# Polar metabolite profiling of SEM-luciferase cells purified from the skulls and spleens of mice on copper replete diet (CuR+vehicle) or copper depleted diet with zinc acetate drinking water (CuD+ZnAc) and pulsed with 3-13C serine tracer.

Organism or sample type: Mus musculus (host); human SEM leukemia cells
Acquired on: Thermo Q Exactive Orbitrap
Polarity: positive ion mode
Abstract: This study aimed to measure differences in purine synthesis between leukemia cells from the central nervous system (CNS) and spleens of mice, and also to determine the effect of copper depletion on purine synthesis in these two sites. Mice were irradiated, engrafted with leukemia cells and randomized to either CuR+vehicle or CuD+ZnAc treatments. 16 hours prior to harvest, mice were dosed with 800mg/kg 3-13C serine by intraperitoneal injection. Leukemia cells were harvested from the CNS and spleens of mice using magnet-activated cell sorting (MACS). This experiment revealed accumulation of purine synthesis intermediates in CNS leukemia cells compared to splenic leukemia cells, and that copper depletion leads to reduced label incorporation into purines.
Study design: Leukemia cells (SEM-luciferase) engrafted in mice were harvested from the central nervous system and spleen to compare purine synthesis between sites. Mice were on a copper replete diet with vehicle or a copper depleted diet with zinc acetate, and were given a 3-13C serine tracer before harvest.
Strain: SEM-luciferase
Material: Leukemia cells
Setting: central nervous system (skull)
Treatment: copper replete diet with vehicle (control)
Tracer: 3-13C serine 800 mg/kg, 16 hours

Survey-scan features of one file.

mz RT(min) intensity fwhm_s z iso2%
179.034 0.13 1.5e5 21 - -
149.013 0.13 9.4e4 18 - -
332.265 0.19 1.2e5 21 - -
173.136 0.19 1.1e5 27 - -
328.161 0.19 9.9e4 8 - -
269.099 0.21 1.4e5 91 - -
216.156 0.23 1.1e5 8 - -
196.096 0.23 9.9e4 30 - -
230.198 0.23 8.6e4 9 - -
123.091 0.25 1.0e5 25 - -
302.184 0.25 1.0e5 27 - -
811.573 0.25 9.5e4 8 - -
80.166 0.25 8.3e4 12 - -
185.091 0.25 8.2e4 12 - -
132.065 0.25 7.7e4 11 - -
285.280 0.27 2.8e5 34 - -
461.332 0.27 1.1e5 11 - -
183.137 0.27 9.9e4 63 - -
473.314 0.27 9.6e4 19 - -
240.155 0.27 9.0e4 11 - -
359.188 0.29 7.4e4 16 - -
449.340 0.31 1.0e5 20 - -
375.302 0.31 9.3e4 29 - -
240.176 0.31 8.3e4 11 - -
290.242 0.33 1.1e5 9 - -
258.162 0.33 9.7e4 8 - -
259.080 0.35 8.6e4 11 - -
70.065 0.37 1.0e5 26 - -
140.106 0.37 9.4e4 8 - -
309.215 0.37 9.1e4 20 - -
388.250 0.37 9.1e4 18 - -
236.106 0.37 8.6e4 8 - -
197.153 0.37 8.3e4 6 - -
530.241 0.37 7.8e4 13 - -
215.180 0.39 1.0e5 14 - -
275.223 0.39 1.0e5 39 - -
186.112 0.45 1.1e5 7 - -
130.086 0.45 1.0e5 8 - -
316.271 0.45 1.0e5 21 - -
272.178 0.45 8.8e4 13 - -
